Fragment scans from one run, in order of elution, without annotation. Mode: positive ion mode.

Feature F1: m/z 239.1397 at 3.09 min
59.0522 (173), 77.0404 (119), 84.0837 (248), 98.9769 (224), 105.0327 (508), 127.0507 (755), 127.0846 (152), 154.0894 (420), 163.0730 (999), 163.0885 (173), 170.0761 (294), 197.0869 (601), 197.1021 (190), 197.1378 (127)

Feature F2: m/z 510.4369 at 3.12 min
88.1115 (36), 104.1058 (34), 133.0856 (80), 184.0733 (62), 283.1752 (91), 449.2992 (32), 450.2759 (168), 452.2253 (43), 469.2769 (33), 469.3733 (44), 492.3274 (22), 492.3681 (22), 493.4121 (525), 510.4305 (999)

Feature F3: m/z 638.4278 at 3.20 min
59.0626 (139), 337.0132 (6), 339.2885 (30), 470.1312 (5), 525.1976 (6), 526.1699 (9), 526.1902 (23), 536.2609 (7), 581.2552 (7), 582.2457 (90), 603.5306 (27), 603.5560 (8), 621.3146 (27), 638.4277 (999)

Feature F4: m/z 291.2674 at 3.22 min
79.0533 (23), 133.0988 (118), 135.1211 (59), 231.1311 (116), 233.0836 (117), 255.1525 (122), 273.2551 (274), 291.2632 (999)

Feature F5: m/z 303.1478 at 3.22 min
59.0643 (43), 174.9686 (24), 220.0721 (9), 268.2055 (20), 286.0891 (78), 286.1572 (10), 286.2157 (21), 303.1468 (999)

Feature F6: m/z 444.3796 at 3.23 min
59.0625 (320), 185.1182 (12), 309.2094 (41), 310.2119 (48), 310.2272 (18), 323.2271 (67), 324.2306 (273), 384.2372 (19), 384.2571 (64), 427.2678 (16), 427.3699 (7), 444.3802 (999)

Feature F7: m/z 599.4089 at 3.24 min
164.1136 (11), 204.1494 (15), 219.1731 (454), 220.1772 (527), 221.1819 (254), 526.3401 (15), 539.3378 (12), 541.1454 (12), 582.3801 (99), 599.4080 (999)

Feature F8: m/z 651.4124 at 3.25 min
59.0590 (30), 59.0656 (24), 261.1038 (33), 307.2440 (69), 324.2253 (37), 367.2809 (547), 373.2750 (20), 385.2867 (60), 399.2951 (246), 591.5173 (149), 591.5440 (75), 592.5082 (100), 610.5046 (177), 651.4054 (999)

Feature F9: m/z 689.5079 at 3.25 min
345.2175 (154), 383.2672 (22), 405.2312 (68), 607.5022 (47), 629.4807 (999), 648.4762 (21), 689.5132 (405)

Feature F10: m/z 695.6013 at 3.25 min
59.0618 (210), 329.2422 (53), 350.2929 (36), 350.3127 (29), 351.3080 (999), 411.2363 (40), 411.3093 (23), 580.5323 (270), 635.5126 (60), 693.1245 (37), 695.6013 (525)

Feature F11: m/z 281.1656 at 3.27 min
122.0304 (38), 127.0895 (26), 149.0223 (589), 150.0260 (819), 151.0276 (999), 198.0962 (21), 205.0829 (43), 206.0888 (61), 207.0910 (149), 239.1473 (24), 281.1679 (339)

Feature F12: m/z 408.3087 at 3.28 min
81.0197 (85), 136.0422 (45), 149.0231 (275), 178.1205 (66), 206.1514 (67), 220.1646 (59), 221.1746 (583), 222.1835 (48), 249.1669 (49), 250.1776 (681), 266.1738 (220), 362.3047 (195), 391.2862 (173), 408.3039 (999)

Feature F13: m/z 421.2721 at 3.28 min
59.0613 (20), 59.0703 (10), 171.1455 (26), 231.0065 (30), 339.2036 (221), 339.2254 (83), 361.2119 (13), 386.3498 (78), 386.3803 (52), 403.3447 (27), 421.2780 (999)

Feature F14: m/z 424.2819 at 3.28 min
237.1487 (133), 266.1512 (55), 323.2268 (999), 341.2366 (40), 364.2531 (47), 383.2495 (159), 424.2833 (379)

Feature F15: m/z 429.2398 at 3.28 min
59.0622 (39), 144.9224 (12), 309.2538 (32), 328.2096 (24), 369.2730 (13), 369.2920 (26), 383.3322 (59), 388.2274 (13), 388.2608 (13), 411.2777 (27), 412.3461 (14), 429.2373 (999)

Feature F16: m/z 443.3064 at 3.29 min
309.2100 (96), 323.2252 (999), 383.2492 (285), 443.3060 (40)

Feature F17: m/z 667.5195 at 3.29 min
241.1831 (20), 277.0832 (22), 282.2121 (22), 301.1368 (70), 309.2022 (149), 323.2255 (679), 383.2472 (109), 389.2822 (34), 607.3812 (32), 607.5010 (964), 667.5114 (999)

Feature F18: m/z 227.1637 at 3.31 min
67.0630 (282), 79.0529 (102), 81.0685 (103), 97.0959 (453), 100.0385 (230), 108.0789 (358), 121.0997 (253), 126.0892 (645), 132.0852 (528), 168.1012 (149), 191.1115 (159), 210.1807 (999), 210.1885 (250)

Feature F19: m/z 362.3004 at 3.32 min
57.0723 (44), 109.1014 (39), 235.2312 (45), 253.2518 (229), 271.2531 (39), 271.2740 (42), 295.2277 (34), 302.1454 (48), 309.2416 (58), 327.2448 (32), 327.2921 (999), 345.1574 (44), 345.2988 (702), 362.3045 (329)

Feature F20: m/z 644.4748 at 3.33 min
119.0805 (6), 133.0661 (23), 133.0859 (18), 177.0914 (150), 213.1206 (6), 459.2676 (32), 459.2817 (8), 459.2942 (21), 609.4556 (10), 627.4457 (15), 642.3932 (15), 644.4818 (999)

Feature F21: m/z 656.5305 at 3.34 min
583.2657 (52), 639.3195 (999), 656.5306 (119)

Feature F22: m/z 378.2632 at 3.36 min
100.1126 (527), 133.1064 (18), 149.0315 (75), 151.0959 (113), 179.1302 (62), 217.0528 (68), 257.9536 (74), 261.0378 (50), 295.1797 (106), 343.2039 (43), 343.2331 (85), 361.3274 (286), 361.3470 (117), 378.2584 (999)

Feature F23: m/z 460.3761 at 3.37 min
88.1135 (52), 131.0819 (35), 149.1366 (44), 161.1352 (46), 203.1843 (37), 273.1794 (77), 313.2813 (37), 325.2862 (70), 369.2799 (55), 379.3345 (70), 397.3462 (375), 415.2323 (42), 425.3396 (999), 460.3753 (179)

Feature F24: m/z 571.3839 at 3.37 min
59.0623 (23), 219.1730 (999), 280.1323 (106), 293.2126 (325), 336.1841 (87), 413.2684 (541), 498.2892 (194), 509.2920 (428), 511.2353 (36), 554.3362 (186), 554.3552 (37), 554.4210 (112), 562.9196 (262), 571.3760 (448)

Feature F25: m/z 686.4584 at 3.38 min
71.0863 (28), 113.1328 (22), 136.0432 (36), 149.0229 (324), 167.0323 (85), 205.0831 (93), 279.1608 (410), 390.0490 (41), 391.2848 (999), 408.2929 (400), 431.0798 (38), 686.4646 (180)

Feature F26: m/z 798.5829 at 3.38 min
136.0421 (50), 149.0228 (125), 167.0330 (44), 261.1492 (24), 279.1567 (35), 391.2845 (674), 408.2935 (999), 798.5795 (362)

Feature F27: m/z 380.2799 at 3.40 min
60.0832 (30), 102.1267 (999), 149.0231 (70), 233.0781 (28), 251.0415 (43), 251.0603 (22), 279.1475 (23), 338.9536 (62), 363.2412 (35), 363.2950 (61), 363.3267 (26), 380.2802 (297)

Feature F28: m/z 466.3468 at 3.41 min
59.0624 (780), 88.1135 (87), 95.0860 (60), 324.2358 (167), 406.2268 (124), 406.2467 (374), 408.2963 (999), 425.3019 (64), 425.3433 (255)

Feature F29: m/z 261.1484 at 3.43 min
98.9746 (999), 98.9861 (253), 99.9798 (127), 139.9993 (651), 158.9906 (107), 159.0021 (214), 159.0422 (320), 160.0021 (643), 201.0291 (600), 201.0601 (720)

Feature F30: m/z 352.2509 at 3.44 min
59.0654 (108), 74.0970 (999), 133.0982 (70), 149.0159 (49), 149.0469 (98), 204.9352 (86), 209.1278 (116), 251.1482 (95), 279.1003 (218), 310.2747 (106), 334.3118 (110), 335.2910 (757), 352.2517 (983)

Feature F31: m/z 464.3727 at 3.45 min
74.0974 (327), 391.2940 (27), 423.3243 (999), 441.3404 (76), 446.3803 (38), 447.1129 (38), 464.3750 (868)

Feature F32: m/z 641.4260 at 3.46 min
59.0680 (23), 111.0943 (54), 219.1768 (999), 251.1013 (30), 251.1247 (20), 301.1348 (73), 317.2889 (23), 363.2763 (24), 413.2580 (26), 413.2781 (26), 581.0822 (76), 581.2115 (61), 581.2693 (61), 588.4990 (139)

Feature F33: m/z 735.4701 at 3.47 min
163.1117 (51), 184.0729 (16), 219.1738 (140), 282.1082 (33), 388.1542 (67), 444.2188 (67), 494.1815 (54), 494.2080 (9), 550.2561 (110), 550.4931 (14), 606.3252 (274), 662.3867 (47), 718.4661 (11), 735.4708 (999)

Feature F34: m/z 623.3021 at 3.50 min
59.0599 (114), 233.0837 (38), 328.0753 (15), 345.1205 (30), 391.2885 (16), 392.2970 (16), 521.2592 (19), 559.3446 (13), 563.2134 (64), 563.3123 (19), 563.3481 (93), 605.1393 (13), 606.4559 (13), 623.3044 (999)

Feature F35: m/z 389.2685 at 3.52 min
111.0453 (61), 111.1152 (68), 129.0563 (165), 147.0657 (46), 149.0222 (999), 167.0341 (149), 242.1839 (34), 259.1960 (39), 260.1977 (54), 261.1493 (47), 277.1421 (56), 279.1664 (56), 372.3211 (500), 389.2700 (540)

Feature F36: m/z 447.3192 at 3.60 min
59.0622 (999), 149.0243 (117), 165.0847 (141), 301.1333 (222), 384.3011 (108), 387.0286 (216), 403.0331 (184), 406.3100 (295), 411.2121 (149), 412.3391 (186), 429.0827 (351), 429.3658 (455), 430.3601 (152), 430.3894 (152)

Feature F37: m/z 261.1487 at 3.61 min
59.0652 (204), 98.9735 (999), 98.9856 (176), 99.9740 (354), 99.9806 (442), 158.9959 (335), 159.0083 (335), 174.1087 (117), 200.0596 (625), 220.0676 (131), 226.1815 (133)

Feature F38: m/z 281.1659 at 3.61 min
121.0287 (27), 122.0312 (44), 123.0290 (25), 123.0373 (31), 149.0222 (612), 150.0261 (842), 151.0275 (999), 205.0892 (63), 206.0903 (119), 207.0910 (180), 281.1659 (264)

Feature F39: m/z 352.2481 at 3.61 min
74.0969 (999), 101.1093 (55), 119.0843 (40), 197.1397 (51), 232.9238 (84), 274.9305 (91), 275.2138 (30), 279.2347 (337), 317.1983 (163), 335.2905 (333)

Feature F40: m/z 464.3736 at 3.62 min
74.0971 (293), 88.1110 (230), 181.0245 (50), 341.0096 (64), 423.3197 (39), 429.0737 (52), 429.0950 (91), 429.1237 (26), 429.3708 (35), 429.3928 (26), 447.1010 (62), 447.1204 (26), 447.2880 (452), 464.3670 (999)

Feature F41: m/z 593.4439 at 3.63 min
88.1185 (12), 89.0583 (25), 99.1118 (9), 133.0838 (47), 149.0253 (16), 177.1088 (32), 279.1557 (15), 309.1837 (12), 341.3407 (16), 533.2518 (20), 576.3517 (84), 584.9256 (213), 593.4399 (999)

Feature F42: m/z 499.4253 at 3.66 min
59.0626 (314), 62.9834 (7), 345.9277 (64), 373.9653 (64), 373.9860 (33), 381.2956 (84), 413.2701 (35), 422.6580 (53), 499.4203 (999)

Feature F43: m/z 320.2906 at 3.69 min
59.0636 (23), 115.0547 (22), 123.0783 (11), 158.9962 (38), 237.0807 (47), 279.0760 (67), 285.1222 (51), 285.1555 (51), 285.1758 (34), 303.3026 (70), 320.2938 (999)

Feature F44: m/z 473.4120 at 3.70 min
59.0624 (765), 88.1134 (80), 89.1160 (81), 413.1009 (174), 413.2372 (130), 413.2631 (999), 414.2722 (478), 415.2782 (174)

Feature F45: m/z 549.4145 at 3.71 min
89.0640 (28), 102.1291 (20), 133.0858 (59), 177.1122 (66), 204.9781 (21), 243.1509 (78), 317.1053 (140), 317.1177 (80), 398.1986 (30), 489.2458 (232), 489.2829 (44), 532.2745 (257), 540.9073 (394), 549.4179 (999)

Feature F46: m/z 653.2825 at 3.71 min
273.0283 (5), 329.1000 (23), 409.0497 (10), 409.0665 (8), 409.0859 (6), 485.0845 (12), 485.1015 (8), 541.1531 (103), 541.2007 (8), 593.2859 (7), 597.2187 (262), 636.3292 (19), 636.3589 (5), 653.2837 (999)

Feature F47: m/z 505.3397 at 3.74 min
59.0618 (125), 89.0612 (109), 133.0854 (149), 177.1125 (135), 199.1214 (37), 221.1394 (100), 265.1613 (57), 362.2137 (88), 370.7390 (58), 385.3591 (44), 488.3623 (133), 496.8777 (999), 497.3896 (77), 505.3387 (984)

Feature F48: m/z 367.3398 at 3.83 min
88.0760 (23), 88.1128 (999), 89.1163 (384), 145.0983 (29), 159.1148 (30), 279.0910 (32), 280.0966 (28), 301.1435 (24), 322.3070 (92), 337.3576 (134), 350.3417 (28)

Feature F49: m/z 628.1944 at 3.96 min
207.0328 (56), 223.0642 (222), 266.9984 (175), 281.0490 (145), 297.0819 (85), 341.0201 (170), 355.0709 (798), 371.1020 (999), 389.1121 (39), 429.0922 (149), 445.1225 (291), 593.1604 (110), 611.1790 (40), 628.1960 (839)

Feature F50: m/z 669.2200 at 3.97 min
59.0634 (206), 219.1770 (267), 278.1468 (123), 279.0950 (556), 279.1387 (139), 413.2733 (85), 429.2433 (134), 508.1082 (83), 596.3710 (181), 609.2481 (114), 634.3711 (70), 652.3333 (219), 652.3837 (213), 669.2194 (999)

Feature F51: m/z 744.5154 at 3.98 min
184.0728 (109), 354.3349 (24), 354.3794 (25), 354.4074 (11), 391.2773 (11), 391.2990 (9), 561.4341 (13), 603.5299 (35), 685.4468 (16), 726.4764 (14), 726.5150 (135), 727.3679 (8), 727.5334 (8), 744.5226 (999)

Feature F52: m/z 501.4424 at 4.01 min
59.0625 (186), 59.0708 (32), 111.0539 (28), 111.0916 (528), 413.2741 (25), 414.2948 (33), 441.3289 (56), 484.3333 (18), 501.4399 (999)

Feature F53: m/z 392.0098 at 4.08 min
57.0727 (32), 71.0874 (50), 113.1327 (30), 121.0286 (29), 149.0230 (999), 150.0263 (498), 167.0338 (155), 168.0373 (75), 261.1491 (20), 262.1521 (26), 279.1599 (61), 280.1632 (79)

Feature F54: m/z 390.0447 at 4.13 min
71.0923 (61), 129.0553 (137), 147.0665 (72), 149.0243 (628), 167.0362 (296), 279.1554 (163), 311.2877 (259), 349.0611 (96), 355.2070 (102), 355.2491 (296), 355.2922 (160), 372.3217 (169), 373.2343 (104), 373.3220 (999)

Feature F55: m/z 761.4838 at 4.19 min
179.1058 (26), 184.0727 (54), 203.1435 (13), 219.1734 (599), 688.4039 (23), 743.5359 (13), 744.4579 (83), 761.4879 (999)

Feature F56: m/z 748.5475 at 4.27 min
184.0721 (166), 730.5369 (225), 748.5475 (999)

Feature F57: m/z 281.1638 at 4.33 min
121.0271 (54), 122.0313 (47), 123.0370 (36), 149.0227 (566), 150.0255 (756), 151.0280 (999), 205.0885 (34), 206.0874 (109), 207.0933 (199), 263.2359 (32), 281.1633 (271)

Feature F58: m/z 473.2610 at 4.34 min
59.0608 (370), 59.0652 (285), 88.1109 (175), 102.1296 (205), 413.2694 (999), 413.2886 (448), 414.2575 (517), 414.2762 (103), 456.2246 (217)

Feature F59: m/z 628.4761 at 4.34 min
177.0886 (999), 350.3386 (148), 355.0710 (372), 371.1003 (560), 439.3534 (124), 445.1048 (208), 445.1291 (167), 453.3609 (421), 481.3855 (130), 485.3354 (392), 485.3689 (196), 611.4206 (367), 611.4468 (733), 611.4788 (244)

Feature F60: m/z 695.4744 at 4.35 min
59.0619 (14), 123.0420 (10), 184.0686 (8), 185.0772 (8), 219.1745 (414), 566.3097 (15), 580.5386 (231), 678.4537 (32), 695.4817 (999)

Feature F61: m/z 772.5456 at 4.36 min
184.0708 (109), 589.4963 (9), 631.4774 (14), 713.4747 (9), 754.5383 (125), 755.5511 (5), 772.5510 (999)

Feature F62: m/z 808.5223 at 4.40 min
184.0735 (63), 309.2434 (962), 385.2726 (843), 623.4780 (39), 625.5162 (26), 649.5172 (40), 667.5482 (30), 748.2723 (27), 748.4516 (37), 755.4547 (96), 773.4768 (297), 790.5701 (27), 791.4879 (376), 808.5209 (999)

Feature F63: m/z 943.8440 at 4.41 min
59.0620 (7), 59.0683 (7), 430.2385 (12), 775.6641 (5), 838.6378 (11), 882.5444 (23), 943.8459 (999)

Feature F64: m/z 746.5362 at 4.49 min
184.0722 (999), 219.1708 (54), 391.2844 (104), 392.2868 (83), 496.3387 (38), 728.5275 (936), 744.1671 (64)

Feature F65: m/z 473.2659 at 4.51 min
59.0617 (102), 88.1101 (14), 147.0233 (52), 195.0677 (30), 301.1447 (37), 305.0369 (13), 413.2708 (421), 417.1560 (487), 417.1868 (44), 456.3653 (62), 473.2624 (999)

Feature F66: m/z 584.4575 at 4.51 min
133.0586 (15), 133.0691 (15), 133.0902 (15), 156.0781 (41), 165.0939 (16), 177.0909 (265), 194.0843 (24), 315.1697 (102), 371.2065 (21), 414.2953 (17), 441.3006 (18), 441.3244 (67), 567.4677 (86), 584.4559 (999)

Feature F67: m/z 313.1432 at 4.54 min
59.0617 (24), 65.0414 (25), 91.0543 (754), 121.0300 (30), 142.0862 (32), 149.0222 (999), 170.0542 (21), 183.0981 (22), 205.0866 (220), 217.2034 (32), 239.0681 (25), 239.1495 (25), 253.1435 (35), 271.9410 (27)

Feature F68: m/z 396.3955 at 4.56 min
59.0628 (695), 118.1205 (47), 184.2075 (21), 295.1948 (54), 338.3393 (57), 366.4042 (30), 379.2006 (41), 379.3394 (30), 379.3559 (30), 379.3752 (30), 396.3921 (999)

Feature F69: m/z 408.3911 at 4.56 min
71.0857 (38), 113.1313 (30), 121.0298 (21), 149.0231 (999), 167.0339 (127), 261.1494 (30), 279.1611 (94), 391.2848 (571)

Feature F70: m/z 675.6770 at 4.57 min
184.0722 (404), 185.0737 (119), 186.0717 (35), 186.0872 (25), 285.1719 (55), 303.3036 (87), 321.3202 (185), 327.2399 (53), 338.3421 (999), 338.3742 (26), 397.2965 (225), 413.2566 (22), 615.4615 (27), 675.6712 (732)

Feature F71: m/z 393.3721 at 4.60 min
71.0875 (57), 109.1025 (139), 113.1296 (53), 122.0307 (43), 149.0231 (999), 150.0250 (842), 151.0276 (640), 167.0353 (130), 168.0429 (75), 169.0392 (84), 280.1578 (66), 281.1612 (80), 281.1782 (87), 393.3667 (108)

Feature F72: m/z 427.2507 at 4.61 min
88.1135 (23), 149.0249 (10), 164.9833 (104), 179.0005 (197), 180.9790 (17), 195.0038 (6), 219.0246 (9), 247.0647 (102), 261.0779 (37), 323.0337 (11), 329.1423 (39), 409.3813 (28), 410.3231 (22), 427.2537 (999)

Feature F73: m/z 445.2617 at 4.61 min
101.0597 (45), 115.0350 (24), 129.0531 (96), 135.1130 (26), 179.0011 (91), 247.0647 (142), 280.9621 (57), 329.1468 (82), 371.3733 (44), 410.3717 (114), 427.2493 (999), 428.3195 (47), 428.3898 (351), 445.2578 (405)

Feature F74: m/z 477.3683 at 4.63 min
59.0624 (60), 159.0801 (21), 193.0388 (28), 213.1627 (24), 215.1433 (92), 223.0515 (124), 243.1711 (28), 271.2032 (134), 279.1125 (207), 305.0335 (135), 335.1775 (484), 361.0960 (344), 417.1586 (999), 477.3689 (173)

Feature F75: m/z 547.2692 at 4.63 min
59.0615 (96), 59.0724 (20), 71.0844 (29), 413.2707 (18), 413.3209 (35), 530.3383 (40), 530.3546 (120), 545.7680 (41), 547.2633 (999)

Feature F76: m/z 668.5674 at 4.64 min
89.0609 (9), 133.0887 (8), 273.2437 (9), 369.3596 (13), 371.2197 (13), 371.2360 (28), 511.3718 (21), 622.3205 (16), 623.3027 (61), 623.3331 (47), 627.3210 (248), 645.3474 (20), 666.2399 (14), 668.5668 (999)

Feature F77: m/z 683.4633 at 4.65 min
59.0629 (27), 336.1711 (24), 455.1319 (28), 500.4533 (88), 509.1964 (24), 510.1804 (53), 511.1867 (102), 566.2656 (31), 567.2508 (67), 622.3139 (122), 623.3163 (508), 624.4338 (170), 643.2909 (30), 683.4654 (999)

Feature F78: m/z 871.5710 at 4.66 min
59.0630 (19), 145.0982 (16), 219.1797 (36), 250.1895 (5), 643.3094 (104), 725.4055 (35), 815.3955 (28), 827.5160 (37), 871.5585 (999)

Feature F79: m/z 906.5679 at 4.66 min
285.1709 (422), 286.1697 (415), 286.2321 (433), 503.1718 (700), 503.2093 (331), 504.1845 (996), 504.2325 (192), 605.5435 (263), 621.3088 (999), 628.3246 (241), 641.5184 (216), 643.2927 (270), 846.4912 (598), 906.5612 (252)

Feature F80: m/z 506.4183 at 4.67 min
88.1123 (555), 321.1320 (52), 377.0859 (169), 377.1065 (56), 377.1824 (71), 433.1417 (91), 433.2594 (363), 489.2112 (225), 489.2827 (161), 489.3199 (999)

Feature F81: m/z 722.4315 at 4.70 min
101.1073 (15), 102.1283 (245), 184.0735 (15), 509.1824 (58), 565.2487 (38), 621.3120 (684), 722.4291 (999)

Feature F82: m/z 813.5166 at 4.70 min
184.0734 (999), 219.1721 (195), 312.2568 (241), 313.2648 (209), 377.1788 (874), 388.2934 (296), 595.3605 (333), 621.3145 (510), 627.5395 (285), 628.5382 (650), 643.2911 (369), 754.5092 (300), 795.5710 (231), 796.5248 (192)

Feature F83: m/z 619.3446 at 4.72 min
196.1674 (30), 478.4224 (999), 584.3840 (104)

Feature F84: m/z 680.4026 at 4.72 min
59.0633 (343), 60.0652 (37), 184.0734 (109), 223.0515 (24), 271.2068 (24), 279.1143 (24), 335.1812 (36), 453.1260 (47), 509.1859 (201), 565.2485 (172), 621.3135 (999), 622.3142 (46)

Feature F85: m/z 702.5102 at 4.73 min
184.0739 (197), 223.0662 (23), 267.0006 (26), 281.0489 (23), 341.0198 (46), 355.0703 (116), 371.1007 (95), 429.0921 (89), 445.1208 (61), 643.2938 (90), 644.2993 (152), 667.1834 (25), 685.2005 (20), 702.5084 (999)

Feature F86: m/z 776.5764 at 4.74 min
184.0732 (136), 758.5702 (106), 776.5815 (999)

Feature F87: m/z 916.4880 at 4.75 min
509.1843 (71), 565.2456 (106), 621.3113 (999), 638.3371 (349), 916.4988 (58)

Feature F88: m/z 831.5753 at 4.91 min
184.0719 (89), 219.1746 (89), 413.2652 (999), 441.2979 (839), 506.2113 (66), 590.2496 (154), 646.3223 (46), 648.5039 (74), 702.3616 (77), 702.3868 (39), 758.4546 (97), 772.4905 (66), 803.5439 (186), 814.5226 (63)

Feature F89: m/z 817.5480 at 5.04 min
163.1101 (51), 219.1732 (214), 346.1753 (12), 364.1882 (53), 470.2272 (92), 526.2890 (112), 576.2720 (48), 632.3311 (125), 688.3956 (464), 697.5227 (12), 744.4561 (222), 799.5582 (15), 800.5212 (140), 817.5505 (999)

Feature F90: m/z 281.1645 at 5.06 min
121.0310 (48), 122.0326 (38), 123.0330 (37), 127.0854 (28), 149.0243 (587), 150.0269 (813), 151.0284 (999), 205.0889 (58), 206.0871 (117), 207.0922 (185), 281.1676 (381)

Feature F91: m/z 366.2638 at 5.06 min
88.1131 (999), 284.2923 (74), 366.2665 (345)

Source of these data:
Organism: Homo sapiens
Medium: delipidated serum DMEM
Material: cells
Time: 24 hours
Treatment: BSA-oleic acid
Method: positive mode QTOF
Genotype: TM6SF2 E167K overexpression
Dose: 200 uM
Strain: HuH-7_Lok
Study: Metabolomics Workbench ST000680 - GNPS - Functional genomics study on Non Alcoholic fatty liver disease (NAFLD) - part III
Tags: Metabolomics Workbench, ST000680, MS analysis
Repository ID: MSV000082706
